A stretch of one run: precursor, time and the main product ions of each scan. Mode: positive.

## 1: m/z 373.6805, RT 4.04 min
x=120.0792 y=17.5,
x=129.1009 y=35.2,
x=130.0852 y=23.0,
x=147.1120 y=34.7,
x=167.0813 y=89.4,
x=178.0500 y=25.9,
x=195.0760 y=58.0,
x=217.1326 y=32.2,
x=244.1651 y=100.0,
x=264.1348 y=17.4

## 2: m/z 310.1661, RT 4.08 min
x=104.0512 y=94.3,
x=120.0792 y=53.9,
x=129.1007 y=21.6,
x=130.0485 y=17.5,
x=147.1117 y=23.4,
x=178.0860 y=17.9,
x=217.1326 y=22.6,
x=244.1651 y=100.0,
x=251.1205 y=24.8,
x=296.0948 y=24.3

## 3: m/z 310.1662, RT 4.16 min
x=104.0510 y=81.3,
x=120.0792 y=15.4,
x=129.1008 y=18.9,
x=130.0849 y=10.0,
x=147.1116 y=24.9,
x=217.1331 y=22.1,
x=226.1545 y=10.5,
x=244.1651 y=100.0,
x=245.1285 y=13.2,
x=245.1683 y=13.1

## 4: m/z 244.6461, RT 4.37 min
x=98.0579 y=15.1,
x=103.0517 y=6.1,
x=120.0792 y=98.6,
x=121.0824 y=8.3,
x=148.0746 y=6.9,
x=153.0644 y=8.1,
x=154.0725 y=100.0,
x=155.0760 y=8.8,
x=172.1119 y=15.3,
x=217.1333 y=25.5

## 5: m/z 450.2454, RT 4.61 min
x=110.0695 y=5.9,
x=120.0796 y=5.7,
x=128.1060 y=19.0,
x=129.1014 y=11.1,
x=164.0930 y=100.0,
x=245.1266 y=5.7,
x=269.1496 y=11.7,
x=287.1602 y=47.1,
x=288.1638 y=5.2,
x=450.2466 y=6.7

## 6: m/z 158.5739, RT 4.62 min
x=102.0457 y=37.8,
x=103.0531 y=100.0,
x=104.0477 y=47.9,
x=104.0612 y=40.6,
x=116.0529 y=41.0,
x=128.0485 y=31.3,
x=130.0630 y=52.1,
x=131.0656 y=27.7,
x=143.0722 y=52.5,
x=144.0779 y=42.8

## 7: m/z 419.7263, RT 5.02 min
x=155.0804 y=13.1,
x=183.1488 y=11.3,
x=213.0868 y=11.7,
x=217.1330 y=10.4,
x=230.1132 y=100.0,
x=231.1163 y=10.1,
x=245.1282 y=10.2,
x=337.2230 y=26.0,
x=365.2180 y=23.2,
x=399.2021 y=9.5

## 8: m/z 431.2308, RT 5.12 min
x=116.0689 y=84.6,
x=120.0799 y=64.1,
x=212.1024 y=52.8,
x=215.1384 y=95.7,
x=217.1346 y=78.5,
x=230.1130 y=97.1,
x=243.1348 y=100.0,
x=244.1305 y=74.3,
x=244.1649 y=67.7,
x=431.2302 y=70.1

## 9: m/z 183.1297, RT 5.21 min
x=97.9666 y=43.9,
x=98.9821 y=38.9,
x=105.0689 y=26.1,
x=110.0682 y=23.9,
x=113.9641 y=25.0,
x=115.0532 y=70.0,
x=119.0299 y=24.4,
x=128.9375 y=100.0,
x=130.0414 y=25.0,
x=138.0202 y=25.0

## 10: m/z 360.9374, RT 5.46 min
x=116.0691 y=13.7,
x=129.1008 y=4.1,
x=229.1540 y=3.6,
x=337.2237 y=2.7,
x=349.2595 y=4.4,
x=354.9337 y=9.9,
x=355.2637 y=16.7,
x=355.9333 y=2.0,
x=357.2559 y=2.1,
x=360.9375 y=100.0

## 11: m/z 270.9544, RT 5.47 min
x=107.0849 y=8.9,
x=129.1009 y=100.0,
x=135.1155 y=6.9,
x=197.1030 y=12.6,
x=205.1344 y=8.9,
x=214.1300 y=6.9,
x=222.1606 y=7.8,
x=252.2327 y=7.2,
x=257.1976 y=15.6,
x=264.8578 y=7.3

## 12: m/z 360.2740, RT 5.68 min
x=116.0691 y=4.6,
x=129.1006 y=16.5,
x=276.2045 y=5.3,
x=350.2700 y=5.3,
x=350.9386 y=3.9,
x=354.2708 y=12.2,
x=354.9361 y=4.6,
x=356.2740 y=21.8,
x=356.9426 y=11.5,
x=360.2744 y=100.0

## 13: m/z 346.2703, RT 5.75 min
x=95.0838 y=2.4,
x=129.1009 y=15.9,
x=211.2055 y=1.5,
x=229.1546 y=1.7,
x=257.1969 y=3.4,
x=276.2047 y=5.8,
x=321.2446 y=1.6,
x=340.9301 y=6.1,
x=341.2630 y=2.2,
x=346.2709 y=100.0

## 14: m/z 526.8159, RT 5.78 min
x=116.0694 y=46.2,
x=215.1395 y=51.0,
x=229.1540 y=100.0,
x=230.1128 y=22.2,
x=244.1284 y=20.3,
x=346.2702 y=21.6,
x=518.9034 y=33.2,
x=519.4041 y=27.1,
x=524.2823 y=25.9,
x=526.8165 y=50.0

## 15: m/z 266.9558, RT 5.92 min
x=109.0998 y=10.4,
x=120.0804 y=19.1,
x=129.1011 y=100.0,
x=205.1335 y=8.8,
x=222.1590 y=8.9,
x=252.2321 y=28.1,
x=257.1978 y=10.0,
x=263.0805 y=20.1,
x=264.8565 y=11.6,
x=266.9547 y=13.5

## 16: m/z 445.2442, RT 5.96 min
x=136.0744 y=100.0,
x=155.0802 y=19.2,
x=217.1334 y=27.2,
x=229.1542 y=92.3,
x=235.1437 y=90.7,
x=245.1283 y=35.2,
x=263.1386 y=43.5,
x=286.1758 y=25.0,
x=383.2284 y=82.4,
x=399.2023 y=41.7

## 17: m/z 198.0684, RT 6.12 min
x=100.0742 y=20.4,
x=124.9655 y=24.3,
x=127.0506 y=19.0,
x=128.0586 y=18.5,
x=129.0683 y=18.5,
x=141.0567 y=19.2,
x=154.0678 y=33.3,
x=173.0296 y=19.0,
x=181.0757 y=100.0,
x=182.0830 y=51.9

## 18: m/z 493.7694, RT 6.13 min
x=116.0689 y=100.0,
x=229.1536 y=25.6,
x=235.1436 y=17.9,
x=263.1370 y=12.5,
x=337.2231 y=12.1,
x=360.9470 y=64.9,
x=361.2819 y=42.3,
x=365.2168 y=24.0,
x=378.1634 y=12.4,
x=399.2013 y=17.8

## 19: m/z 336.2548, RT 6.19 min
x=116.0679 y=14.1,
x=120.0795 y=100.0,
x=129.1019 y=16.9,
x=132.1001 y=51.6,
x=171.1490 y=21.8,
x=183.1313 y=42.7,
x=195.1141 y=19.6,
x=197.1270 y=12.2,
x=199.1447 y=23.0,
x=271.2129 y=12.7

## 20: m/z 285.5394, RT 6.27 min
x=97.0985 y=21.2,
x=129.1005 y=100.0,
x=130.0665 y=22.6,
x=134.0945 y=20.7,
x=160.0751 y=22.4,
x=188.0711 y=20.5,
x=235.1404 y=27.1,
x=276.2050 y=25.2,
x=279.8596 y=20.9,
x=283.1429 y=32.3

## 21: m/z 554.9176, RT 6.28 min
x=116.0692 y=38.1,
x=200.1395 y=29.7,
x=229.1537 y=35.9,
x=230.1138 y=20.7,
x=245.1157 y=13.8,
x=326.2058 y=26.0,
x=360.1927 y=19.3,
x=370.2798 y=21.2,
x=459.2653 y=13.8,
x=554.9175 y=100.0

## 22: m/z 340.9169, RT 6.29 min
x=116.0685 y=40.5,
x=120.0792 y=67.4,
x=129.1017 y=61.2,
x=188.0717 y=89.0,
x=205.0983 y=66.1,
x=229.1542 y=100.0,
x=277.9605 y=82.8,
x=324.2277 y=51.1,
x=325.1396 y=61.7,
x=336.2204 y=38.3

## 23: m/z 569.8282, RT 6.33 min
x=116.0687 y=18.6,
x=215.1397 y=13.0,
x=229.1544 y=26.4,
x=230.1134 y=100.0,
x=231.1159 y=11.1,
x=244.1289 y=11.7,
x=245.1130 y=53.8,
x=275.1763 y=11.4,
x=358.1989 y=11.2,
x=365.2166 y=12.0

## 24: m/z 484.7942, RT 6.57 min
x=120.0797 y=29.7,
x=132.1009 y=82.8,
x=229.1552 y=26.9,
x=297.1873 y=100.0,
x=297.6881 y=43.1,
x=345.7128 y=96.3,
x=346.2154 y=34.1,
x=397.2442 y=38.9,
x=473.2750 y=30.2,
x=484.7974 y=23.8

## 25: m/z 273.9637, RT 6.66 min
x=95.0832 y=20.9,
x=120.0795 y=33.4,
x=129.1007 y=100.0,
x=144.0794 y=59.6,
x=204.1401 y=18.4,
x=222.1597 y=15.0,
x=249.1599 y=40.3,
x=252.2315 y=29.3,
x=270.1879 y=14.6,
x=273.9644 y=22.2

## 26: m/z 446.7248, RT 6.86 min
x=100.1101 y=35.3,
x=129.1006 y=8.2,
x=134.0947 y=100.0,
x=135.0988 y=8.2,
x=144.0796 y=15.0,
x=147.0761 y=8.2,
x=162.0905 y=48.1,
x=190.0860 y=18.4,
x=322.1906 y=33.4,
x=323.1950 y=11.8

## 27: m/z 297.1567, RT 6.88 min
x=105.0704 y=30.4,
x=107.0469 y=51.3,
x=122.0621 y=25.4,
x=129.0998 y=100.0,
x=130.0632 y=73.3,
x=132.0792 y=32.5,
x=139.0862 y=26.2,
x=144.0797 y=60.8,
x=186.1481 y=54.6,
x=297.1587 y=95.8

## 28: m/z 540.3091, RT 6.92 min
x=116.0697 y=58.9,
x=132.1014 y=71.0,
x=136.0745 y=79.9,
x=183.1491 y=59.8,
x=245.1128 y=67.8,
x=295.1902 y=59.5,
x=337.2199 y=58.6,
x=381.2101 y=45.0,
x=409.2069 y=57.7,
x=473.2770 y=100.0

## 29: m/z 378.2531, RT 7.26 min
x=104.0606 y=24.4,
x=105.0684 y=14.1,
x=127.0719 y=16.9,
x=202.1337 y=9.1,
x=230.1278 y=9.2,
x=231.1360 y=89.8,
x=232.1387 y=10.7,
x=287.1986 y=72.1,
x=288.2023 y=8.5,
x=378.2539 y=100.0

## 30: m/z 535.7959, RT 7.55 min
x=116.0680 y=11.0,
x=129.1012 y=9.4,
x=133.0844 y=14.7,
x=229.1543 y=100.0,
x=230.1579 y=25.8,
x=302.1793 y=10.6,
x=309.1480 y=13.9,
x=431.2153 y=15.9,
x=490.2661 y=17.0,
x=527.7880 y=9.7

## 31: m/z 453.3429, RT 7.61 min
x=100.1107 y=100.0,
x=114.0896 y=16.4,
x=144.0797 y=19.1,
x=185.0791 y=11.1,
x=196.1329 y=92.3,
x=199.1788 y=14.6,
x=227.1741 y=23.7,
x=340.2590 y=52.4,
x=341.2626 y=11.9,
x=453.3452 y=31.3

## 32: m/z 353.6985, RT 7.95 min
x=112.0743 y=11.5,
x=114.0898 y=14.5,
x=130.0638 y=34.9,
x=144.0797 y=100.0,
x=145.0822 y=14.9,
x=159.0440 y=28.4,
x=172.1082 y=14.3,
x=215.1063 y=25.1,
x=225.1231 y=19.3,
x=232.1337 y=14.8

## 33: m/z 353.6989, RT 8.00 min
x=100.1116 y=17.1,
x=114.0893 y=100.0,
x=115.0924 y=11.5,
x=130.0645 y=23.8,
x=142.0847 y=47.2,
x=144.0785 y=26.0,
x=144.1116 y=6.3,
x=159.0465 y=6.1,
x=232.1328 y=8.3,
x=255.1717 y=8.6

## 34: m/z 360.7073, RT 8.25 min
x=144.0796 y=95.0,
x=159.0442 y=14.2,
x=172.1085 y=8.3,
x=215.1065 y=27.9,
x=217.1297 y=11.2,
x=225.1228 y=49.1,
x=232.1327 y=15.3,
x=267.1613 y=11.8,
x=272.1758 y=24.0,
x=360.7075 y=100.0

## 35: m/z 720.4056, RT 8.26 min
x=101.0584 y=9.2,
x=102.0655 y=13.6,
x=103.0724 y=7.8,
x=124.0783 y=19.3,
x=131.0875 y=11.6,
x=133.0853 y=48.3,
x=147.1004 y=8.2,
x=177.1112 y=15.9,
x=190.1188 y=8.8,
x=720.4069 y=100.0

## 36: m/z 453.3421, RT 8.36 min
x=130.0671 y=23.9,
x=140.0638 y=18.3,
x=143.0715 y=62.3,
x=144.0797 y=68.2,
x=185.0782 y=100.0,
x=210.0087 y=22.5,
x=239.0255 y=29.1,
x=295.1442 y=59.9,
x=323.0835 y=39.8,
x=449.2491 y=32.9

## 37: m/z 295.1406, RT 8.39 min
x=117.0684 y=9.2,
x=118.0714 y=4.3,
x=130.0637 y=4.0,
x=143.0714 y=4.2,
x=144.0792 y=97.0,
x=145.0825 y=100.0,
x=146.0860 y=7.9,
x=171.1490 y=4.1,
x=209.0393 y=3.4,
x=295.1413 y=33.8

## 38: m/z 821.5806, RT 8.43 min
x=102.0666 y=24.2,
x=103.0728 y=24.5,
x=124.0791 y=34.7,
x=133.0853 y=100.0,
x=147.0999 y=29.5,
x=175.1133 y=22.5,
x=191.1264 y=20.7,
x=197.1279 y=26.2,
x=295.1425 y=35.8,
x=411.2953 y=29.9

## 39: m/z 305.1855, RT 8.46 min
x=103.0522 y=8.4,
x=105.0669 y=19.8,
x=127.8647 y=9.2,
x=130.0641 y=28.0,
x=134.0937 y=8.8,
x=144.0787 y=100.0,
x=146.0581 y=12.2,
x=148.0747 y=15.3,
x=149.0950 y=8.6,
x=190.0870 y=8.9

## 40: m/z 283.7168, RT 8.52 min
x=105.0686 y=24.9,
x=111.1121 y=17.8,
x=114.0886 y=100.0,
x=119.0709 y=19.0,
x=134.0945 y=53.9,
x=135.0994 y=20.4,
x=142.0849 y=36.8,
x=146.0600 y=29.7,
x=158.0613 y=26.8,
x=209.0175 y=18.6

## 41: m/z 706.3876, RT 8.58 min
x=102.0653 y=25.2,
x=103.0735 y=21.9,
x=109.0740 y=29.6,
x=124.0795 y=26.7,
x=131.0693 y=16.7,
x=133.0844 y=100.0,
x=147.1012 y=16.9,
x=153.1004 y=17.1,
x=177.1115 y=42.7,
x=706.3942 y=35.0

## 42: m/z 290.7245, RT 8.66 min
x=100.1101 y=63.4,
x=114.0899 y=95.3,
x=142.0847 y=100.0,
x=143.0885 y=10.8,
x=144.0808 y=19.3,
x=164.1455 y=20.6,
x=196.1326 y=22.1,
x=255.1703 y=49.3,
x=256.1718 y=9.4,
x=288.2892 y=23.9

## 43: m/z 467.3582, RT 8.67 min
x=100.1108 y=19.7,
x=114.0899 y=79.1,
x=133.0851 y=15.3,
x=142.0846 y=100.0,
x=143.0889 y=8.7,
x=196.1329 y=43.3,
x=241.1908 y=11.3,
x=255.1697 y=37.4,
x=354.2750 y=11.0,
x=467.3599 y=27.6

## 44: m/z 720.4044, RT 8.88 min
x=101.0583 y=6.3,
x=102.0647 y=5.9,
x=103.0738 y=6.9,
x=117.0896 y=6.5,
x=124.0792 y=8.5,
x=133.0849 y=32.1,
x=153.1007 y=7.4,
x=177.1116 y=10.9,
x=473.2634 y=6.5,
x=720.4086 y=100.0

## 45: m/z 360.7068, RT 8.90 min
x=142.0958 y=20.5,
x=144.0793 y=100.0,
x=144.1130 y=15.1,
x=148.0748 y=19.8,
x=159.0439 y=48.7,
x=173.0571 y=14.8,
x=215.1061 y=32.6,
x=217.1339 y=22.2,
x=225.1230 y=20.5,
x=233.1166 y=19.8

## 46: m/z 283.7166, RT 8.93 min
x=98.0976 y=42.7,
x=100.1105 y=100.0,
x=107.0835 y=47.6,
x=110.0361 y=37.2,
x=119.0831 y=40.0,
x=130.0634 y=38.6,
x=134.0934 y=44.1,
x=135.0787 y=89.6,
x=168.0690 y=44.1,
x=194.0686 y=58.6

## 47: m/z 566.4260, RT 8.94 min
x=102.0660 y=49.6,
x=109.0729 y=46.8,
x=124.0795 y=35.2,
x=131.0865 y=43.6,
x=133.0843 y=100.0,
x=147.1013 y=30.2,
x=177.1118 y=59.0,
x=191.1283 y=31.3,
x=340.2594 y=29.4,
x=437.1933 y=59.4

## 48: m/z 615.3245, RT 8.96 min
x=102.0655 y=32.5,
x=109.0731 y=27.6,
x=124.0793 y=20.9,
x=129.0894 y=11.6,
x=131.0868 y=20.8,
x=133.0845 y=100.0,
x=147.1001 y=22.2,
x=177.1116 y=35.5,
x=191.1288 y=13.7,
x=615.3253 y=13.9

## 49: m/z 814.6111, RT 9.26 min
x=114.0897 y=36.6,
x=142.0849 y=100.0,
x=196.1326 y=11.5,
x=241.1908 y=13.7,
x=255.1700 y=31.1,
x=354.2747 y=35.1,
x=355.2775 y=6.8,
x=467.3589 y=32.9,
x=468.3622 y=9.8,
x=580.4427 y=16.2

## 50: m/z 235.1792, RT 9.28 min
x=105.0685 y=100.0,
x=122.0962 y=45.2,
x=130.0608 y=67.3,
x=136.0437 y=53.7,
x=136.1092 y=70.5,
x=144.0766 y=46.3,
x=148.1148 y=46.3,
x=149.0575 y=55.8,
x=170.0466 y=45.2,
x=214.9637 y=52.6

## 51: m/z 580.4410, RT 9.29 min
x=102.0654 y=33.1,
x=109.0738 y=36.3,
x=114.0899 y=44.8,
x=129.0893 y=27.7,
x=133.0846 y=100.0,
x=142.0846 y=90.3,
x=147.1001 y=28.1,
x=177.1119 y=41.5,
x=191.1280 y=28.7,
x=196.1327 y=30.6

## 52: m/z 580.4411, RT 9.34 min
x=102.0654 y=30.6,
x=103.0747 y=28.5,
x=109.0728 y=29.7,
x=114.0902 y=29.6,
x=124.0798 y=24.2,
x=131.0871 y=33.1,
x=133.0842 y=71.5,
x=142.0846 y=100.0,
x=177.1109 y=30.3,
x=196.1331 y=27.3

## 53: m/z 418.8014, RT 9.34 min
x=100.1099 y=68.6,
x=107.0832 y=5.6,
x=108.0879 y=4.7,
x=114.0897 y=38.1,
x=115.0913 y=5.2,
x=119.0839 y=100.0,
x=120.0870 y=16.4,
x=135.0787 y=17.7,
x=142.0844 y=25.1,
x=149.0219 y=59.4

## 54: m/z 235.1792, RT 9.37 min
x=105.0720 y=50.0,
x=106.0713 y=64.5,
x=114.0903 y=50.0,
x=118.0630 y=50.0,
x=120.0785 y=67.1,
x=132.0465 y=64.5,
x=148.1127 y=64.5,
x=149.1208 y=76.3,
x=189.0459 y=100.0,
x=216.0445 y=59.2

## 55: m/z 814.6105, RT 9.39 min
x=114.0898 y=34.3,
x=142.0849 y=100.0,
x=196.1328 y=11.3,
x=241.1909 y=16.6,
x=255.1695 y=30.9,
x=354.2744 y=40.5,
x=355.2777 y=9.7,
x=467.3585 y=42.4,
x=468.3615 y=11.8,
x=580.4417 y=20.3

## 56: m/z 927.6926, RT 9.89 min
x=114.0897 y=31.1,
x=142.0849 y=100.0,
x=196.1319 y=11.6,
x=241.1905 y=16.9,
x=255.1702 y=28.1,
x=354.2749 y=47.7,
x=467.3584 y=34.4,
x=468.3613 y=10.6,
x=580.4421 y=22.8,
x=693.5275 y=11.7

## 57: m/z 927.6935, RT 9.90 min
x=114.0897 y=31.3,
x=142.0848 y=100.0,
x=196.1330 y=12.2,
x=241.1901 y=20.3,
x=255.1696 y=26.8,
x=354.2742 y=46.1,
x=355.2779 y=12.1,
x=467.3583 y=36.4,
x=468.3605 y=12.8,
x=580.4423 y=26.2

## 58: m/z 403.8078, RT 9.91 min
x=100.1093 y=65.0,
x=114.0895 y=100.0,
x=129.1007 y=30.7,
x=137.1277 y=20.6,
x=142.0845 y=57.4,
x=255.1696 y=32.9,
x=320.2559 y=21.3,
x=354.2845 y=23.8,
x=401.2866 y=22.7,
x=402.2876 y=19.5

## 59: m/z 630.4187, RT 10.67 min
x=142.1212 y=47.3,
x=170.1169 y=64.2,
x=283.2011 y=100.0,
x=284.2042 y=20.1,
x=286.1758 y=33.9,
x=396.2850 y=48.8,
x=545.8644 y=58.3,
x=546.3682 y=33.4,
x=583.3801 y=26.0,
x=630.4198 y=47.7

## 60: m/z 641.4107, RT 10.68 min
x=142.1214 y=52.0,
x=170.1172 y=69.2,
x=283.2014 y=100.0,
x=396.2855 y=35.7,
x=545.8649 y=24.3,
x=556.8566 y=75.0,
x=557.3574 y=42.1,
x=630.4207 y=22.0,
x=630.9220 y=36.0,
x=641.4109 y=36.5

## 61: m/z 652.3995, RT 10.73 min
x=142.1203 y=10.2,
x=283.1999 y=12.7,
x=396.2877 y=12.0,
x=556.8565 y=17.1,
x=557.3572 y=12.6,
x=641.4106 y=12.8,
x=641.9131 y=9.9,
x=649.3967 y=30.4,
x=649.8969 y=30.2,
x=652.4012 y=100.0

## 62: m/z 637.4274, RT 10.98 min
x=156.1367 y=87.9,
x=184.1338 y=74.0,
x=199.1804 y=27.8,
x=215.1377 y=32.7,
x=226.9510 y=26.2,
x=286.1737 y=38.9,
x=297.2172 y=100.0,
x=298.2187 y=44.2,
x=310.2129 y=25.7,
x=357.2099 y=24.2

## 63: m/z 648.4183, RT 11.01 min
x=156.1369 y=54.6,
x=184.1327 y=77.8,
x=297.2170 y=100.0,
x=410.3007 y=46.3,
x=545.8642 y=32.2,
x=556.8571 y=69.9,
x=557.3542 y=39.7,
x=637.4304 y=29.6,
x=637.9295 y=33.0,
x=648.4191 y=20.8

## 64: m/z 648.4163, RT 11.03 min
x=156.1365 y=67.5,
x=184.1324 y=92.5,
x=297.2169 y=100.0,
x=410.2995 y=51.7,
x=545.8659 y=38.8,
x=556.8539 y=99.1,
x=557.3584 y=68.1,
x=637.4235 y=40.4,
x=637.9285 y=45.0,
x=648.4194 y=65.2

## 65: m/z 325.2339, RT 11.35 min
x=95.0834 y=50.2,
x=97.0988 y=28.3,
x=105.0673 y=100.0,
x=109.0975 y=23.0,
x=121.0963 y=30.4,
x=131.0012 y=28.3,
x=146.9699 y=28.8,
x=217.8956 y=23.6,
x=282.2775 y=28.3,
x=325.2369 y=80.1

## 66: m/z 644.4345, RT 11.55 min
x=170.1534 y=49.1,
x=198.1488 y=100.0,
x=311.2324 y=92.2,
x=424.3159 y=49.9,
x=496.3326 y=22.9,
x=545.8653 y=62.2,
x=546.3685 y=39.7,
x=583.3797 y=27.1,
x=606.4170 y=22.7,
x=644.4359 y=47.9

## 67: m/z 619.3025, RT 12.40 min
x=119.0841 y=11.2,
x=120.0883 y=3.5,
x=225.0941 y=0.8,
x=311.1646 y=0.8,
x=337.3094 y=0.8,
x=485.2278 y=1.2,
x=601.2968 y=6.3,
x=602.3021 y=3.7,
x=603.2999 y=1.1,
x=619.3055 y=100.0

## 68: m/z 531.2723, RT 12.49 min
x=107.0833 y=3.1,
x=112.0844 y=3.9,
x=119.0840 y=100.0,
x=120.0874 y=7.3,
x=129.0528 y=4.9,
x=133.0635 y=12.5,
x=135.0793 y=5.1,
x=141.1119 y=12.6,
x=263.1266 y=8.2

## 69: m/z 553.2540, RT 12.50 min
x=119.0841 y=34.6,
x=120.0870 y=16.8,
x=133.0631 y=4.6,
x=134.0669 y=1.8,
x=263.1275 y=5.0,
x=264.1288 y=4.1,
x=419.1830 y=5.0,
x=420.1855 y=1.7,
x=532.2795 y=2.7,
x=553.2553 y=100.0

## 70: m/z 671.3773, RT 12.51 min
x=98.0699 y=3.1,
x=112.0851 y=22.3,
x=119.0844 y=17.8,
x=141.1121 y=100.0,
x=142.1151 y=6.0,
x=263.1277 y=3.2,
x=267.1216 y=5.9,
x=323.1831 y=4.0,
x=531.2722 y=9.3,
x=532.2750 y=5.6

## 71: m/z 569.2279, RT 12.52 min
x=107.9641 y=11.8,
x=130.9912 y=5.9,
x=133.0842 y=18.0,
x=158.9640 y=12.4,
x=226.9511 y=40.2,
x=298.8941 y=5.2,
x=301.2097 y=10.1,
x=353.2652 y=7.9,
x=440.1512 y=6.0,
x=569.2291 y=100.0

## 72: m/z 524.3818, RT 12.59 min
x=95.0833 y=12.8,
x=239.2360 y=36.8,
x=313.2730 y=33.5,
x=359.2448 y=100.0,
x=359.7465 y=24.9,
x=360.2428 y=37.3,
x=360.7442 y=14.5,
x=387.2022 y=12.7,
x=405.2134 y=15.2,
x=479.2502 y=19.6

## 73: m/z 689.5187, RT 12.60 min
x=239.2364 y=6.3,
x=313.2733 y=7.4,
x=353.2657 y=66.5,
x=354.2691 y=100.0,
x=355.2717 y=59.0,
x=356.2747 y=7.0,
x=359.2443 y=22.3,
x=359.7457 y=8.3,
x=360.2429 y=8.8,
x=524.3828 y=6.3

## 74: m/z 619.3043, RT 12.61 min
x=115.0739 y=6.4,
x=119.0858 y=12.3,
x=156.9562 y=5.7,
x=161.0800 y=9.8,
x=216.9250 y=5.8,
x=288.0990 y=6.1,
x=353.2592 y=11.1,
x=460.4356 y=5.7,
x=601.2858 y=10.1,
x=619.3037 y=100.0

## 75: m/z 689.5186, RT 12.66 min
x=226.9501 y=48.1,
x=239.2374 y=11.3,
x=295.1168 y=10.7,
x=353.2663 y=72.9,
x=354.2691 y=100.0,
x=355.2711 y=65.3,
x=359.2439 y=24.6,
x=359.7435 y=16.7,
x=524.3826 y=16.4,
x=541.3170 y=9.9

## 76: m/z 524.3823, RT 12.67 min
x=109.0982 y=30.8,
x=129.9879 y=39.7,
x=177.1119 y=36.6,
x=197.9734 y=36.6,
x=314.2731 y=34.6,
x=327.1990 y=95.6,
x=353.2656 y=35.6,
x=359.2462 y=100.0,
x=359.7466 y=32.2,
x=360.7491 y=31.5

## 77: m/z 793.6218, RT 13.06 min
x=150.0865 y=8.2,
x=206.1530 y=6.9,
x=220.1680 y=13.3,
x=221.1738 y=100.0,
x=222.1791 y=15.4,
x=250.1775 y=67.9,
x=251.1792 y=10.1,
x=266.1723 y=22.8,
x=362.3028 y=11.3,
x=408.3085 y=8.2

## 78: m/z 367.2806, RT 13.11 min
x=111.1201 y=29.3,
x=118.0731 y=28.7,
x=123.1156 y=45.3,
x=141.1123 y=46.0,
x=158.9636 y=44.0,
x=184.8884 y=48.0,
x=255.0901 y=36.0,
x=297.8791 y=31.3,
x=355.0708 y=34.7,
x=367.2781 y=100.0

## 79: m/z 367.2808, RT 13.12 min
x=120.9837 y=20.7,
x=131.1001 y=22.1,
x=132.1015 y=20.3,
x=141.1106 y=19.8,
x=152.0996 y=19.8,
x=184.8900 y=51.2,
x=185.8887 y=22.6,
x=203.8958 y=20.3,
x=254.2572 y=30.0,
x=367.2820 y=100.0

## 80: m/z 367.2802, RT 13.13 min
x=96.0867 y=38.1,
x=113.0586 y=25.3,
x=129.9849 y=24.7,
x=197.9747 y=22.2,
x=253.8590 y=25.3,
x=255.0848 y=35.1,
x=276.2517 y=30.9,
x=355.0659 y=23.7,
x=364.2650 y=29.4,
x=367.2800 y=100.0

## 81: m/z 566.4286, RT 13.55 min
x=99.0808 y=6.6,
x=133.0860 y=6.6,
x=157.1225 y=7.3,
x=158.9645 y=20.4,
x=226.9508 y=100.0,
x=265.9666 y=8.0,
x=294.9380 y=9.7,
x=362.9249 y=25.7,
x=371.2302 y=6.6,
x=430.9122 y=17.3

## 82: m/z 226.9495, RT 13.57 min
x=96.9354 y=100.0,
x=97.9436 y=46.4,
x=114.9467 y=48.5,
x=116.9721 y=27.6,
x=118.0663 y=37.2,
x=127.9744 y=24.9,
x=137.9618 y=35.5,
x=138.9653 y=25.2,
x=155.9734 y=38.9,
x=181.0974 y=30.0

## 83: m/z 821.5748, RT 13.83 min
x=98.0695 y=4.7,
x=112.0853 y=33.7,
x=119.0839 y=58.5,
x=141.1123 y=100.0,
x=142.1147 y=8.0,
x=226.9513 y=6.1,
x=681.4732 y=10.1,
x=682.4740 y=6.8,
x=722.4985 y=12.5,
x=723.5033 y=6.9

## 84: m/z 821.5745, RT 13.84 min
x=98.0688 y=4.7,
x=112.0853 y=32.3,
x=119.0840 y=47.9,
x=120.0877 y=5.6,
x=141.1122 y=100.0,
x=142.1147 y=4.9,
x=681.4706 y=13.8,
x=682.4743 y=6.3,
x=722.4988 y=14.3,
x=723.5022 y=5.0

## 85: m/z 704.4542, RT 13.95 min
x=119.0841 y=37.3,
x=120.0875 y=16.2,
x=135.0791 y=2.2,
x=158.9640 y=1.7,
x=226.9513 y=6.9,
x=362.9265 y=1.7,
x=419.1831 y=1.5,
x=430.9130 y=1.8,
x=683.4775 y=4.0,
x=704.4572 y=100.0

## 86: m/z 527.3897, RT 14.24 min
x=98.0691 y=3.1,
x=112.0845 y=12.3,
x=133.0839 y=10.4,
x=141.1122 y=100.0,
x=184.8880 y=5.9,
x=226.9525 y=5.6,
x=252.8762 y=7.0,
x=311.2922 y=3.6,
x=320.8625 y=7.3,
x=527.3911 y=61.8

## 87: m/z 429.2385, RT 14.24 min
x=117.0679 y=3.0,
x=158.9639 y=92.6,
x=160.9692 y=2.8,
x=184.8872 y=5.3,
x=226.9508 y=100.0,
x=227.9512 y=3.5,
x=252.8771 y=2.7,
x=264.2513 y=3.1,
x=277.2632 y=3.8,
x=311.2954 y=4.9

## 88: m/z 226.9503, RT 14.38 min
x=96.9350 y=50.6,
x=114.0878 y=39.6,
x=117.0542 y=57.3,
x=117.9775 y=39.6,
x=118.0659 y=56.1,
x=137.9630 y=100.0,
x=144.0807 y=74.4,
x=158.9649 y=37.8,
x=159.9459 y=68.9,
x=186.1514 y=38.4

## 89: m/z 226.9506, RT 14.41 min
x=96.9363 y=22.0,
x=97.0658 y=20.8,
x=109.9670 y=19.1,
x=114.9453 y=36.0,
x=117.0548 y=100.0,
x=118.0626 y=75.8,
x=130.0634 y=56.8,
x=132.9553 y=19.9,
x=144.0816 y=40.3,
x=156.9799 y=22.9

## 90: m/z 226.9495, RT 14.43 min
x=96.9352 y=100.0,
x=97.9378 y=37.5,
x=115.9473 y=55.9,
x=117.0555 y=67.8,
x=126.9669 y=34.9,
x=130.0635 y=36.2,
x=137.9626 y=52.0,
x=141.9335 y=36.8,
x=144.0800 y=40.8,
x=146.0951 y=40.8

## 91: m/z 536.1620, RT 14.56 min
x=129.9857 y=19.9,
x=147.0639 y=50.9,
x=149.0434 y=38.0,
x=265.9620 y=19.6,
x=281.0511 y=100.0,
x=282.0511 y=22.2,
x=283.0486 y=17.4,
x=299.0616 y=61.4,
x=326.9644 y=15.2,
x=415.0352 y=25.7

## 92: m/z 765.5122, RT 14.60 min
x=98.0690 y=4.8,
x=112.0853 y=27.7,
x=119.0839 y=37.9,
x=141.1121 y=100.0,
x=142.1143 y=7.3,
x=226.9509 y=9.4,
x=625.4097 y=12.9,
x=626.4139 y=5.4,
x=666.4347 y=13.0,
x=667.4376 y=5.7

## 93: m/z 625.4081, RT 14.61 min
x=119.0840 y=100.0,
x=120.0872 y=7.0,
x=158.9647 y=8.6,
x=216.9226 y=6.1,
x=226.9502 y=16.7,
x=495.2654 y=18.0,
x=551.3264 y=16.9,
x=552.3313 y=6.4,
x=607.3898 y=11.4,
x=608.3968 y=6.8

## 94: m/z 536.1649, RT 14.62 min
x=129.9860 y=18.1,
x=147.0643 y=42.2,
x=149.0435 y=41.6,
x=281.0506 y=100.0,
x=282.0527 y=24.7,
x=299.0615 y=69.5,
x=300.0625 y=20.1,
x=326.9636 y=16.5,
x=415.0368 y=24.1,
x=503.1071 y=17.8

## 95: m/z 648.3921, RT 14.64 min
x=119.0843 y=40.4,
x=133.0845 y=28.4,
x=158.9653 y=56.7,
x=200.9508 y=18.8,
x=226.9507 y=100.0,
x=242.9261 y=31.0,
x=243.9399 y=32.7,
x=265.9621 y=15.6,
x=362.9247 y=25.3,
x=648.3972 y=90.0

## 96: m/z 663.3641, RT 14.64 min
x=158.9638 y=48.8,
x=226.9513 y=100.0,
x=265.9641 y=29.1,
x=283.2613 y=26.5,
x=311.2936 y=31.0,
x=495.2661 y=24.0,
x=551.3260 y=22.4,
x=591.4972 y=89.4,
x=592.4984 y=62.9,
x=663.3691 y=31.4

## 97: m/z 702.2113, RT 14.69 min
x=158.9643 y=23.5,
x=223.0635 y=48.1,
x=226.9512 y=100.0,
x=281.0507 y=29.6,
x=341.0185 y=21.5,
x=355.0701 y=69.0,
x=356.0703 y=29.2,
x=362.9260 y=27.2,
x=371.1012 y=47.3,
x=429.0888 y=27.1

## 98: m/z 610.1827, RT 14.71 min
x=149.0433 y=15.4,
x=221.0841 y=46.0,
x=239.0951 y=17.2,
x=266.9977 y=16.9,
x=281.0508 y=24.5,
x=299.0626 y=17.3,
x=355.0696 y=100.0,
x=356.0698 y=31.8,
x=357.0676 y=21.3,
x=415.0374 y=14.3

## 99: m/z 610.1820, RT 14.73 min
x=147.0648 y=16.9,
x=149.0439 y=16.1,
x=221.0842 y=36.6,
x=239.0948 y=17.2,
x=266.9991 y=22.0,
x=281.0511 y=32.6,
x=299.0615 y=16.1,
x=355.0698 y=100.0,
x=356.0696 y=37.4,
x=357.0677 y=22.8

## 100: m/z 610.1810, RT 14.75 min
x=147.0639 y=17.0,
x=149.0439 y=15.0,
x=221.0836 y=39.9,
x=239.0948 y=19.8,
x=266.9996 y=19.5,
x=281.0507 y=30.7,
x=299.0615 y=25.3,
x=355.0698 y=100.0,
x=356.0706 y=34.9,
x=357.0679 y=22.5

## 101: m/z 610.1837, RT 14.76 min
x=147.0642 y=18.2,
x=221.0840 y=32.5,
x=239.0939 y=17.3,
x=266.9989 y=17.8,
x=281.0512 y=27.1,
x=285.0085 y=18.5,
x=299.0612 y=15.5,
x=355.0696 y=100.0,
x=356.0702 y=38.1,
x=357.0676 y=18.8

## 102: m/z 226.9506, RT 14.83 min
x=96.0791 y=55.7,
x=116.9888 y=34.8,
x=117.9775 y=60.9,
x=118.0642 y=100.0,
x=126.9681 y=50.4,
x=128.9622 y=39.1,
x=130.0632 y=81.7,
x=144.0798 y=89.6,
x=158.9654 y=77.4,
x=223.2121 y=59.1

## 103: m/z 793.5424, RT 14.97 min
x=112.0852 y=26.3,
x=119.0842 y=31.1,
x=133.0632 y=8.7,
x=141.1122 y=100.0,
x=142.1152 y=5.7,
x=226.9501 y=7.6,
x=517.3510 y=5.6,
x=651.4246 y=6.8,
x=694.4672 y=20.3,
x=695.4702 y=10.0

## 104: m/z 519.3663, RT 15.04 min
x=107.9667 y=36.6,
x=158.9639 y=100.0,
x=174.9393 y=22.8,
x=184.8883 y=21.3,
x=226.9512 y=71.2,
x=243.9406 y=46.5,
x=317.9049 y=21.8,
x=318.1619 y=50.1,
x=320.8607 y=21.3,
x=517.3683 y=50.8

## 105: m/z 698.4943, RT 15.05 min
x=119.0835 y=19.8,
x=158.9642 y=26.0,
x=226.9510 y=100.0,
x=239.2365 y=4.9,
x=294.9380 y=7.7,
x=362.9262 y=25.8,
x=385.2944 y=4.0,
x=430.9124 y=12.7,
x=519.3649 y=4.4,
x=694.5703 y=5.7

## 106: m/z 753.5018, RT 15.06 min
x=101.0691 y=68.2,
x=129.9840 y=16.2,
x=133.0860 y=13.9,
x=158.9644 y=41.2,
x=216.9243 y=15.3,
x=226.9502 y=100.0,
x=243.9405 y=13.4,
x=265.9617 y=40.0,
x=362.9248 y=34.6,
x=430.9130 y=18.0

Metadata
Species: Xenorhabdus
Instrument: impact
Preparation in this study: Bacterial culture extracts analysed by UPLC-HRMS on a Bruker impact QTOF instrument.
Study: Xenorhabdus Photorhabdus GoetheUni
Keywords: Xenorhabdus, Photorhabus
MassIVE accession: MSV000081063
